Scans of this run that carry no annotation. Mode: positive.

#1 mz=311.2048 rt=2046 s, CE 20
311.2005 63 | 149.0233 56 |
91.0542 100

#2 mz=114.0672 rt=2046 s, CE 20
114.0667 68 | 70.0652 100

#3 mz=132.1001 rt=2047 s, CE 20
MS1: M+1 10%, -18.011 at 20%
89.0708 44 | 86.0963 100

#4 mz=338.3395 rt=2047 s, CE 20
338.3409 100 | 90.0544 67

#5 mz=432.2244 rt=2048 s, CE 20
416.2140 11 | 415.2110 40 |
281.1381 10 | 135.0809 51 |
120.0886 13 | 119.0857 100

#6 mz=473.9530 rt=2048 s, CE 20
473.9566 100 | 464.9558 68

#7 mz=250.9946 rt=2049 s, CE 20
241.9872 94 | 223.9760 100 |
196.9646 62

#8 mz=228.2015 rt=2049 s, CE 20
109.1004 51 | 95.0852 100 |
81.0700 38

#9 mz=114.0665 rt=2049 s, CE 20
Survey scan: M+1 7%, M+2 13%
114.0662 100 | 70.0652 61

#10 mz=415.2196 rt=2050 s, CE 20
119.0854 100

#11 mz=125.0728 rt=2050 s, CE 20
125.0714 100

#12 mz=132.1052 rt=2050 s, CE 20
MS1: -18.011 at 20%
89.0705 24 | 86.0963 100

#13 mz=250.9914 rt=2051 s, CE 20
241.9864 100 | 223.9771 93 |
196.9661 72

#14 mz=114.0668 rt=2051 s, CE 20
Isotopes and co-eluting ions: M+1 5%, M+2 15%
114.0665 100 | 70.0648 84

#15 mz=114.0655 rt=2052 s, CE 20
114.0665 100 | 70.0659 55

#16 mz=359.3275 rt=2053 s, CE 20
163.0748 100

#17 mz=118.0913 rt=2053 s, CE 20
72.0808 100

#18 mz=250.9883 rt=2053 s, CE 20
250.9873 58 | 241.9865 72 |
223.9755 100 | 196.9655 67

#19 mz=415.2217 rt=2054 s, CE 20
120.0889 21 | 119.0861 100

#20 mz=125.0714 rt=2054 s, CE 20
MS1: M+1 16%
125.0717 100

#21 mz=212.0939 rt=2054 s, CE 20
212.0938 100

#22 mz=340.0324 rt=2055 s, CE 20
338.3393 97 | 90.0545 100

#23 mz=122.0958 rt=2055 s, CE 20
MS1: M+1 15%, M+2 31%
122.0967 100

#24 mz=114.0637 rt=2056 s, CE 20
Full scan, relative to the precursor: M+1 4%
114.0667 100 | 70.0652 74

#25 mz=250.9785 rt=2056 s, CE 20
241.9846 100 | 223.9756 96 |
196.9661 63

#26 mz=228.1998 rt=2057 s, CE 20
109.1010 51 | 95.0854 100 |
83.0860 40 | 67.0542 60

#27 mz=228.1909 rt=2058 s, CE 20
109.1012 98 | 97.1007 53 |
95.0862 100 | 83.0855 67

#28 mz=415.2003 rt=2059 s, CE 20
119.0856 100

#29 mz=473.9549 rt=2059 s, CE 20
473.9576 87 | 464.9562 100

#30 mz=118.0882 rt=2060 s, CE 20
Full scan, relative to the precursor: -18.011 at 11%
72.0807 100 | 70.0655 23

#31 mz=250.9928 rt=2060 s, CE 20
241.9872 83 | 223.9764 100 |
196.9650 53

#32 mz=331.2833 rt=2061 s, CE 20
149.0239 43 | 91.0543 100

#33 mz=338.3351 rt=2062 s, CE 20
338.3391 100 | 90.0548 83

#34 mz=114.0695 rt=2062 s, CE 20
114.0663 100 | 70.0647 60

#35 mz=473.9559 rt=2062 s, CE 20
473.9550 100

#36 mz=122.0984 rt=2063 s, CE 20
122.0967 100

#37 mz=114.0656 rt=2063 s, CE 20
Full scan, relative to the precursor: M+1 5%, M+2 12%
114.0660 89 | 70.0654 100

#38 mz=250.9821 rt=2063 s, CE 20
241.9872 71 | 223.9758 100 |
196.9653 57

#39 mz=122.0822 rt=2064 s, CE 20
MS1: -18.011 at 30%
122.0966 100

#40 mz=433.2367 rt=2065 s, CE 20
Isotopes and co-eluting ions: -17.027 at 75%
416.2147 15 | 415.2102 24 |
281.1361 10 | 135.0809 42 |
120.0890 9 | 119.0858 100

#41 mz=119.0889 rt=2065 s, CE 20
72.0809 100

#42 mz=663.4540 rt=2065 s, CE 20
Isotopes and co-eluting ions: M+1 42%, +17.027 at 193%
663.4617 100

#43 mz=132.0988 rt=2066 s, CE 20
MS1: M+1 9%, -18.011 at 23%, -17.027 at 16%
89.0700 23 | 86.0964 100

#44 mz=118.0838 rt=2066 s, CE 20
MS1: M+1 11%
72.0808 100

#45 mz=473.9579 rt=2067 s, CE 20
473.9569 100 | 464.9549 69

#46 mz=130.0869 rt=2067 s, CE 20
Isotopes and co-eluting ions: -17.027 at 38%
86.0960 100

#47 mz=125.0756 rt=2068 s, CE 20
125.0717 100

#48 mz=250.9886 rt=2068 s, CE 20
250.9873 43 | 241.9878 89 |
223.9760 100 | 196.9669 55

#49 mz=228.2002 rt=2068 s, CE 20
175.1490 42 | 109.1015 62 |
100.1115 41 | 95.0849 100 |
83.0856 55 | 81.0697 48

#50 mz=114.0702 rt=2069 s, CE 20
114.0670 100 | 70.0655 85

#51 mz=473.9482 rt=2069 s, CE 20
464.9580 100 | 114.0660 96

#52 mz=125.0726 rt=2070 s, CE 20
125.0714 100

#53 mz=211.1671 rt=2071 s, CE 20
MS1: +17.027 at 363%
168.0760 100 | 123.0114 80

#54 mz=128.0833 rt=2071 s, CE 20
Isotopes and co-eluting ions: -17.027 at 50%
84.0808 100

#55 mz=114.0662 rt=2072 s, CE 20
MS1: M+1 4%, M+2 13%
114.0666 94 | 70.0652 100

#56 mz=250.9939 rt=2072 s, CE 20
241.9859 96 | 223.9765 100 |
196.9663 70

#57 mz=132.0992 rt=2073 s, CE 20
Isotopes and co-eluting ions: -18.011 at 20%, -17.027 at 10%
86.0965 100

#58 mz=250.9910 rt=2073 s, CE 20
241.9881 100 | 223.9753 89 |
196.9659 72

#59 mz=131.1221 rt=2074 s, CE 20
89.0707 24 | 86.0963 100

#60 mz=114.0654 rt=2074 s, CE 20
114.0661 100 | 70.0650 65

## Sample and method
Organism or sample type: Homo sapiens
Instrument: Bruker Impact II QqTOF
Material: serum
Clinical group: compensated NAFLD-related cirrhosis
Method: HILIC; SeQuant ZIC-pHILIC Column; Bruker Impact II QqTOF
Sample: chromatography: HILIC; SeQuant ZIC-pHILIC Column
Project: Cirrhosis-related metabolomics study
Repository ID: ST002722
